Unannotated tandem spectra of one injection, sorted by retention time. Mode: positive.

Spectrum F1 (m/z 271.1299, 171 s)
productMz = [82.9422, 115.0802, 123.1274, 128.9313, 135.1064, 144.1113, 161.1369, 170.2077, 197.2231, 200.1564, 201.1873, 210.1502, 211.2678, 213.2723, 226.1176, 227.1496, 229.2234, 235.2164, 239.0008, 241.1432, 253.2057, 254.1426];
abundance = [99, 70, 125, 208, 171, 85, 100, 125, 119, 160, 865, 196, 123, 211, 92, 246, 134, 396, 79, 224, 999, 121];

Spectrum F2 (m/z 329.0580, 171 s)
productMz = [98.9848, 150.0397, 164.9208, 168.0773, 174.9933, 244.7222, 268.1927, 268.2651, 274.9136, 293.1928, 311.2057, 313.1928, 324.0892];
abundance = [892, 143, 167, 158, 242, 144, 999, 325, 172, 162, 334, 138, 158];

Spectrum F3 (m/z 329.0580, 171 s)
productMz = [117.0539, 175.0108, 213.1461, 237.2195, 250.9438, 252.9743, 268.2412, 271.1547, 283.3302, 285.1283, 293.1498, 297.2173, 298.3253, 311.2419];
abundance = [76, 142, 69, 94, 250, 368, 791, 58, 95, 40, 130, 62, 47, 999];

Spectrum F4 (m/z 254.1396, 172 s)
productMz = [106.0793, 134.0838, 149.1191, 167.1826, 172.1155, 182.1534, 191.8402, 197.9963, 220.1715, 222.1378, 224.0019, 226.2356, 236.2983];
abundance = [143, 223, 197, 256, 76, 106, 75, 59, 137, 300, 279, 137, 999];

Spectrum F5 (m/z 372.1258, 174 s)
productMz = [129.1239, 130.0793, 175.1830, 178.1728, 208.1417, 243.2574, 259.2568, 260.2754, 266.0071, 271.1211, 289.0684, 302.1048, 310.2154, 312.2045, 314.3033, 317.3658, 337.2930, 344.2950, 354.4059, 355.2134, 356.1444, 363.3507];
abundance = [90, 175, 133, 104, 70, 155, 153, 244, 59, 60, 152, 911, 150, 273, 198, 64, 188, 140, 548, 444, 999, 274];

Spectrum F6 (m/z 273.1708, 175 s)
productMz = [59.0835, 90.1223, 107.0823, 125.1149, 143.0698, 145.1900, 147.1203, 149.1694, 155.1182, 174.1938, 185.0872, 191.1434, 195.1290, 199.2179, 213.1675, 228.0934, 231.2248, 241.2198, 242.2334, 255.0864, 256.1737, 257.0549];
abundance = [182, 101, 94, 46, 135, 247, 53, 65, 116, 98, 216, 66, 72, 99, 252, 167, 181, 266, 395, 999, 229, 203];

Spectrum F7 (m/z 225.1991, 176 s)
productMz = [98.0553, 121.0313, 126.0687, 128.0363, 153.0566, 165.1848, 179.1985, 183.0895, 189.0674, 194.1095, 207.1791, 208.2483];
abundance = [64, 66, 167, 58, 45, 218, 67, 196, 112, 90, 999, 68];

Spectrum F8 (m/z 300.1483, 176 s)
productMz = [95.0469, 109.0884, 134.1243, 145.1446, 170.0103, 185.1045, 188.1164, 192.1270, 200.1707, 207.1463, 210.1829, 212.1608, 222.1643, 225.2041, 241.0349, 243.2363, 258.1828, 264.3278, 268.2237, 282.2612, 283.2332, 283.9019];
abundance = [94, 137, 90, 243, 62, 83, 67, 105, 111, 75, 162, 88, 124, 125, 145, 120, 110, 365, 178, 873, 999, 103];

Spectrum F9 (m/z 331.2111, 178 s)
productMz = [330.3387, 331.2112, 331.2806, 331.3417];
abundance = [172, 999, 9, 49];

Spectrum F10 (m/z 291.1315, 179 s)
productMz = [103.0657, 121.1356, 147.1907, 149.0957, 151.1595, 159.1177, 163.1508, 169.1050, 185.0750, 189.1310, 193.1104, 208.1417, 230.2800, 231.1923, 246.1506, 247.1575, 249.1406, 263.2728, 273.2250];
abundance = [42, 57, 41, 357, 45, 77, 82, 49, 56, 114, 79, 47, 107, 78, 54, 94, 142, 144, 999];

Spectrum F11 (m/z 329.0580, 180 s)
productMz = [75.0989, 117.0141, 175.0757, 178.1624, 179.1692, 193.9412, 237.2302, 247.1838, 251.0673, 253.0587, 255.2666, 257.1700, 268.3199, 269.1443, 270.8722, 283.2055, 284.2865, 287.2321, 293.2659, 297.2568, 311.3171, 312.3197];
abundance = [42, 53, 68, 95, 44, 52, 134, 92, 146, 273, 56, 51, 341, 40, 103, 387, 123, 55, 116, 124, 999, 63];

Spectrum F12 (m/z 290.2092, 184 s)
productMz = [84.1150, 88.1062, 114.0947, 116.0763, 119.0682, 129.1676, 194.2497, 202.0746, 208.1700, 227.1953, 231.1946, 272.2866, 273.1745];
abundance = [169, 257, 194, 47, 191, 85, 313, 248, 59, 154, 461, 739, 999];

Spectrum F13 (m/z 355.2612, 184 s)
productMz = [151.1885, 167.1423, 181.1080, 187.0933, 193.1487, 228.1864, 237.2628, 249.2483, 263.2921, 273.0836, 274.7666, 281.3096, 293.1270, 294.2963, 295.3153, 297.3186, 308.9877, 310.1759, 319.3567, 337.2344, 338.2252, 346.8478];
abundance = [76, 55, 61, 128, 151, 46, 64, 99, 105, 126, 63, 108, 60, 167, 130, 125, 85, 67, 80, 999, 390, 134];

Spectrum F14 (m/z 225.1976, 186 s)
productMz = [70.0398, 71.0312, 98.0932, 107.1268, 123.1207, 149.1889, 163.1290, 167.1367, 169.1219, 181.1101, 183.1165, 189.0641, 193.0487, 205.1520, 207.1944];
abundance = [165, 101, 999, 103, 46, 117, 87, 117, 60, 45, 59, 134, 71, 53, 566];

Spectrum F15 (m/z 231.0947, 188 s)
productMz = [95.0720, 116.1563, 132.0762, 144.1261, 149.1299, 189.1859, 200.1145, 213.2217];
abundance = [147, 46, 300, 69, 154, 334, 255, 999];

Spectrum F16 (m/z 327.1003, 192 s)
productMz = [111.0478, 133.0819, 161.0824, 165.0504, 175.0611, 177.1920, 228.1662, 234.1867, 235.2395, 236.0178, 245.0341, 250.9666, 257.3038, 264.0889, 265.2092, 267.3099, 282.1129, 283.2368, 291.1508, 299.2314, 308.3297, 309.2309];
abundance = [75, 59, 79, 53, 104, 49, 60, 81, 227, 48, 676, 827, 86, 63, 119, 112, 50, 80, 169, 464, 175, 999];

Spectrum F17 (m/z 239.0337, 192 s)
productMz = [139.8520, 175.0688, 232.1948, 239.0335];
abundance = [244, 245, 303, 999];

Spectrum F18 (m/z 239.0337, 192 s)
productMz = [72.0841, 88.0652, 89.1119, 133.1236, 135.0414, 162.9296, 177.1021, 181.0942, 194.1829, 203.1093, 221.2272];
abundance = [999, 877, 157, 210, 62, 51, 149, 91, 97, 70, 158];

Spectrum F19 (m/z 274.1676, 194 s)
productMz = [109.1445, 116.0635, 147.0906, 148.1156, 159.1602, 172.2186, 173.0998, 175.1278, 204.1600, 206.0044, 214.1880, 233.2384, 255.2473, 256.2612];
abundance = [127, 313, 101, 97, 173, 999, 65, 55, 79, 127, 174, 164, 119, 371];

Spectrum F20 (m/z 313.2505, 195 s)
productMz = [91.0840, 149.0283, 151.1342, 183.1974, 205.0922, 213.0889, 225.1916, 252.2605, 253.2867, 257.2431, 267.1793, 268.0760, 277.2861, 295.1817, 296.3006];
abundance = [75, 73, 43, 41, 153, 53, 999, 556, 153, 215, 104, 69, 67, 351, 69];

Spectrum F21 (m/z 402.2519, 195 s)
productMz = [173.7915, 199.8649, 229.1492, 254.8964, 262.7189, 305.3681, 373.0915, 388.1165, 402.2518];
abundance = [9, 10, 11, 10, 11, 15, 41, 58, 999];

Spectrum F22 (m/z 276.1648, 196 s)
productMz = [99.0913, 100.9669, 102.9747, 144.0469, 172.2196, 188.1671, 216.0318, 218.1722, 220.1720, 229.1607, 259.1044];
abundance = [47, 90, 58, 68, 64, 180, 92, 999, 89, 60, 77];

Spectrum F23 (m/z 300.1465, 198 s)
productMz = [127.0954, 141.0938, 146.0413, 149.0660, 152.0744, 164.1833, 173.1895, 193.8113, 212.2249, 217.2050, 220.2332, 223.7538, 238.2153, 241.2227, 253.2502, 255.2325, 255.8347, 265.2404, 268.3382, 271.2886, 282.3257, 283.3152];
abundance = [104, 55, 197, 215, 79, 736, 83, 215, 76, 157, 100, 123, 659, 61, 295, 138, 166, 257, 401, 407, 999, 737];

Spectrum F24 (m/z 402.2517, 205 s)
productMz = [120.0578, 186.2193, 223.1614, 227.2606, 276.2434, 282.1217, 285.0711, 286.0807, 310.1605, 317.3766, 328.2616, 341.1596, 344.1892, 349.1105, 357.3870, 366.1792, 367.0348, 371.2338, 383.3111, 384.1626, 385.2548, 393.2547];
abundance = [96, 124, 128, 87, 115, 120, 149, 297, 80, 88, 169, 201, 703, 225, 294, 258, 109, 93, 542, 999, 719, 215];

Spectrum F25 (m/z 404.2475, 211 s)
productMz = [88.0109, 116.0105, 162.9943, 167.1800, 214.0389, 243.9986, 246.0767, 266.1968, 292.3303, 300.1133, 301.3296, 316.9059, 324.3663, 350.2361, 354.2131, 369.7878, 372.1726, 376.1601, 385.3289, 386.3118, 387.2625, 404.2453];
abundance = [178, 83, 57, 73, 60, 115, 116, 72, 119, 83, 97, 999, 155, 103, 345, 271, 376, 41, 273, 499, 148, 80];

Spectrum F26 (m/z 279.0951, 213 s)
productMz = [89.0995, 111.0876, 133.1014, 137.1729, 173.1706, 177.1282, 195.2141, 205.0272, 217.1496, 233.1699, 235.2650, 243.2065, 261.2957, 262.3204];
abundance = [491, 50, 193, 49, 457, 254, 999, 119, 87, 52, 111, 61, 228, 51];

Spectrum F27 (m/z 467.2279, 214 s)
productMz = [121.0864, 139.1504, 184.1752, 219.0829, 237.9974, 241.1195, 268.1554, 309.3610, 327.2160, 339.3461, 355.0609, 365.4236, 379.1937, 382.1549, 384.9877, 387.4503, 398.8738, 409.1899, 449.3174, 450.2212, 458.7541, 467.2319];
abundance = [106, 168, 123, 209, 143, 239, 128, 308, 203, 285, 241, 102, 104, 353, 857, 87, 177, 564, 852, 575, 659, 999];

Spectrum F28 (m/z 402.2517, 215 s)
productMz = [91.0810, 102.1407, 120.1035, 156.0263, 157.0885, 165.9292, 173.1313, 214.2101, 229.2227, 288.1127, 307.3770, 320.0086, 329.2666, 341.3311, 343.2473, 344.3338, 356.4270, 357.4256, 359.1252, 367.2548, 384.3391, 385.2469];
abundance = [133, 185, 176, 174, 125, 147, 307, 210, 163, 166, 208, 150, 205, 238, 277, 561, 239, 353, 175, 540, 999, 596];

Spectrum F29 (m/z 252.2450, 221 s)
productMz = [139.1367, 147.1272, 160.0889, 166.1513, 168.1924, 182.1794, 190.1250, 192.0856, 206.1660, 207.2219, 224.1421];
abundance = [73, 71, 75, 90, 221, 123, 66, 127, 84, 999, 224];

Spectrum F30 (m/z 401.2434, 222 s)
productMz = [173.1646, 249.1050, 301.2699, 313.1989, 319.1722, 343.2831, 383.4554];
abundance = [41, 48, 86, 67, 43, 999, 476];

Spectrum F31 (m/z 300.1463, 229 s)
productMz = [122.0526, 161.1071, 161.9072, 185.0028, 216.1041, 254.2146, 268.2652, 300.1461];
abundance = [8, 8, 8, 8, 8, 13, 8, 999];

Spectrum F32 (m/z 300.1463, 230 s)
productMz = [144.0325, 155.1829, 171.1090, 215.1477, 221.1928, 224.1372, 227.1698, 253.2760, 254.2767, 262.2083, 268.2910, 281.1337, 282.2395, 283.1639];
abundance = [75, 86, 72, 75, 48, 67, 176, 47, 600, 45, 438, 580, 999, 482];

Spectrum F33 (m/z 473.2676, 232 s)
productMz = [177.9151, 283.3016, 316.7406, 321.2720, 333.3038, 335.3728, 357.2382, 361.2304, 369.3919, 387.0350, 389.0111, 391.1552, 411.3595, 413.0910, 415.3551, 428.4231, 429.4709, 442.9342, 454.5144, 455.3371, 456.3854, 461.9648];
abundance = [72, 47, 74, 47, 57, 63, 166, 120, 45, 150, 75, 306, 46, 174, 999, 59, 79, 59, 97, 285, 235, 42];

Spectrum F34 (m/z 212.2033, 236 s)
productMz = [88.0609, 121.8754, 127.0986, 138.0694, 140.1739, 141.1370, 142.1555, 152.1717, 153.1919, 178.1797, 194.2202];
abundance = [102, 161, 51, 264, 229, 128, 51, 479, 339, 114, 999];

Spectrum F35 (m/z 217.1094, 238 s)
productMz = [111.0992, 131.0555, 155.1272, 173.1873, 199.0667];
abundance = [519, 42, 999, 336, 639];

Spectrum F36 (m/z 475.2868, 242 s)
productMz = [285.0751, 317.2403, 369.2802, 370.3259, 388.4357, 393.1335, 415.2343, 417.3430, 419.1375, 421.4255, 457.3102];
abundance = [63, 50, 47, 70, 47, 146, 153, 999, 102, 81, 410];

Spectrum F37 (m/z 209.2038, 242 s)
productMz = [133.1466, 149.1263, 153.1738, 164.1524, 165.1681, 173.0408, 181.2316, 191.1560];
abundance = [103, 129, 97, 354, 269, 141, 244, 999];

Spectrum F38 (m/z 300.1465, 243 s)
productMz = [166.1391, 225.2721, 226.2856, 232.0858, 238.2431, 239.1678, 240.2567, 243.2093, 253.2054, 254.2195, 264.2274, 265.1692, 268.3307, 269.0060, 271.3412, 282.3422, 283.2024];
abundance = [60, 104, 103, 41, 999, 374, 50, 123, 65, 430, 61, 62, 192, 84, 51, 818, 254];

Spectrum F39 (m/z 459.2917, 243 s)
productMz = [239.2145, 295.1559, 399.0802, 401.2149, 441.1799, 442.3139, 450.3522];
abundance = [384, 792, 60, 999, 64, 597, 61];

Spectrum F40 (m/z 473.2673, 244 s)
productMz = [239.0854, 277.1982, 320.3153, 329.2642, 357.2428, 387.9550, 391.2310, 399.2150, 401.1686, 408.8354, 409.8395, 411.4575, 413.2681, 415.1202, 416.0433, 429.3351, 446.1368, 452.1668, 455.3987, 456.3568, 463.7961, 465.1183];
abundance = [73, 100, 78, 135, 207, 114, 254, 214, 165, 133, 139, 136, 160, 999, 159, 265, 71, 479, 390, 211, 67, 74];

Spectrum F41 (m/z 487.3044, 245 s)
productMz = [167.0616, 239.0788, 254.2140, 293.1570, 302.0589, 303.3151, 339.1102, 349.2910, 389.1968, 400.9727, 403.0948, 404.9999, 410.2555, 411.3889, 416.2003, 427.3476, 429.1243, 449.3008, 455.1519, 465.4980, 469.2879, 470.3990];
abundance = [92, 149, 116, 115, 89, 123, 84, 95, 127, 97, 176, 355, 101, 174, 136, 103, 999, 188, 184, 134, 468, 104];

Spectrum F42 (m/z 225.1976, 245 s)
productMz = [83.1091, 100.1356, 125.1348, 155.1010, 165.1519, 167.1737, 169.0985, 179.1181, 207.2103];
abundance = [43, 999, 81, 86, 194, 40, 118, 101, 445];

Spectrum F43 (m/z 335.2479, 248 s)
productMz = [173.0585, 174.0661, 238.2178, 274.1946, 299.2728, 335.2472];
abundance = [122, 50, 797, 999, 136, 580];

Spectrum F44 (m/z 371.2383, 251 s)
productMz = [111.0867, 129.0508, 130.0987, 147.0350, 177.0935, 183.2155, 206.1771, 241.1602, 259.1025, 268.2899, 271.1768, 287.0916, 289.2404, 297.2904, 308.9388, 313.2780, 326.3173, 327.2550, 353.2609, 354.3454, 355.1426];
abundance = [142, 277, 75, 288, 46, 67, 41, 243, 667, 134, 107, 41, 80, 100, 42, 67, 245, 67, 359, 224, 999];

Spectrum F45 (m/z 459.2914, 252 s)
productMz = [239.1625, 295.1209, 399.4417, 401.1837, 442.3098];
abundance = [40, 791, 70, 999, 123];

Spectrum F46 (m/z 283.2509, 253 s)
productMz = [116.0232, 133.0828, 139.1590, 145.0860, 168.8499, 175.9708, 177.2141, 194.0836, 201.2040, 210.2654, 223.1448, 240.2647, 247.1892, 248.2554, 248.9987, 264.2571, 265.2635, 266.2792];
abundance = [765, 355, 95, 44, 68, 57, 107, 88, 98, 202, 160, 267, 64, 77, 55, 158, 999, 127];

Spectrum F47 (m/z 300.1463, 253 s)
productMz = [156.8064, 238.2167, 239.2209, 251.9478, 300.1462];
abundance = [12, 10, 31, 11, 999];

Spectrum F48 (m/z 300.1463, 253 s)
productMz = [97.0141, 177.0944, 188.1866, 202.1661, 217.0071, 218.1497, 238.2420, 242.0674, 254.2854, 268.2756, 269.3212, 281.2408, 282.3364, 283.3395];
abundance = [70, 58, 54, 72, 45, 45, 999, 70, 183, 210, 164, 195, 279, 326];

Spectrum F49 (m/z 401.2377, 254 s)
productMz = [179.2092, 201.0062, 225.0403, 257.1743, 269.1664, 287.1880, 295.2432, 301.0365, 303.2140, 314.1784, 316.9013, 323.0779, 337.8005, 340.2015, 341.2250, 343.2397, 356.3059, 382.2481, 383.2284, 384.3085];
abundance = [60, 59, 51, 109, 56, 82, 708, 47, 194, 78, 43, 49, 96, 105, 176, 999, 41, 61, 529, 141];

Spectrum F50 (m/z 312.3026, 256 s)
productMz = [144.0217, 149.0600, 156.0660, 189.2327, 252.8342, 286.7597];
abundance = [512, 999, 617, 574, 658, 615];

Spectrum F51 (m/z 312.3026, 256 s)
productMz = [123.0219, 134.9964, 150.1291, 152.1829, 154.1509, 183.1903, 184.0772, 194.0977, 195.1718, 207.2324, 208.0735, 213.0831, 230.0982, 234.1586, 237.2754, 240.1974, 253.2133, 254.1441, 267.3122, 294.2094, 295.0406, 300.0643];
abundance = [204, 81, 284, 99, 95, 108, 65, 85, 196, 94, 88, 429, 66, 100, 354, 135, 67, 94, 330, 999, 367, 169];

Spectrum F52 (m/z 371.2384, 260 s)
productMz = [111.0483, 119.9806, 129.0638, 147.0055, 222.1148, 237.2005, 259.1201, 281.0016, 282.1875, 283.0927, 289.0300, 290.1876, 299.2289, 301.1001, 311.2799, 335.2923, 353.1841, 353.9403, 355.1436];
abundance = [138, 41, 432, 290, 42, 53, 999, 86, 61, 156, 72, 46, 64, 53, 249, 47, 598, 91, 426];

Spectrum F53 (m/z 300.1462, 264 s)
productMz = [106.9805, 112.9486, 128.0769, 147.0357, 163.9314, 171.1373, 238.2176, 239.2222, 267.7599, 273.9489, 300.1461];
abundance = [9, 8, 9, 9, 8, 10, 15, 41, 11, 11, 999];

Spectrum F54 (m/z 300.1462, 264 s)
productMz = [187.8870, 215.0250, 228.2245, 238.1989, 265.1914, 268.3037, 269.3152, 282.3477, 283.2789];
abundance = [69, 43, 49, 999, 64, 422, 62, 372, 291];

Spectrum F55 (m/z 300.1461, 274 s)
productMz = [121.8764, 133.0656, 164.0843, 217.2501, 229.9127, 238.2184, 239.2216, 239.2502, 254.1996, 260.7310, 268.2012, 268.2652, 300.1463];
abundance = [8, 18, 9, 9, 9, 28, 63, 35, 19, 8, 9, 10, 999];

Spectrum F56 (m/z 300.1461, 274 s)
productMz = [198.1182, 238.2108, 239.2298, 253.1361, 254.2405, 268.2652, 281.1131, 283.3139];
abundance = [48, 999, 725, 48, 331, 57, 94, 76];

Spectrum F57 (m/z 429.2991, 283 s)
productMz = [135.0176, 180.9666, 219.1529, 252.1768, 271.2801, 297.1131, 306.3052, 318.9722, 337.3826, 341.0412, 342.1390, 343.1917, 368.4346, 369.2874, 371.2685, 383.4534, 393.2649, 411.4866, 412.4233];
abundance = [79, 69, 53, 70, 53, 74, 41, 119, 77, 999, 72, 50, 72, 164, 754, 72, 76, 320, 61];

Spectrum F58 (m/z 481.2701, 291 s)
productMz = [122.9596, 157.1418, 164.9187, 224.9619, 239.0983, 319.1331, 339.1904, 341.3730, 369.1311, 391.2981, 395.8727, 398.7081, 408.3668, 421.3174, 423.2290, 436.4851, 437.1114, 438.3840, 449.3353, 450.4004, 455.2231, 463.0267];
abundance = [176, 101, 200, 142, 93, 117, 999, 116, 100, 142, 136, 378, 128, 339, 272, 90, 95, 173, 104, 133, 163, 476];

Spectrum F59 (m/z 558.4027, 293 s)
productMz = [134.9799, 149.0125, 189.1633, 235.0309, 257.0629, 267.2723, 285.1438, 301.3369, 316.8293, 415.5110, 428.1637, 447.8984, 457.3958, 459.2640, 471.3044, 473.1660, 475.0068, 499.1053, 517.3434, 530.4489, 540.1505, 541.3588];
abundance = [154, 75, 67, 61, 101, 142, 241, 61, 85, 92, 221, 296, 175, 110, 127, 124, 139, 204, 70, 69, 227, 999];

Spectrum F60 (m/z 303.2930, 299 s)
productMz = [105.0342, 220.9724, 240.2351, 241.2368, 242.2401, 303.2912];
abundance = [86, 97, 145, 291, 999, 458];

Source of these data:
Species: Homo sapiens
Instrument: LTQ Orbitrap Velos
Treatment: viral protein NSP8 plasmid
Strain: HEK293T
Time: 48 h
Material: cells
Data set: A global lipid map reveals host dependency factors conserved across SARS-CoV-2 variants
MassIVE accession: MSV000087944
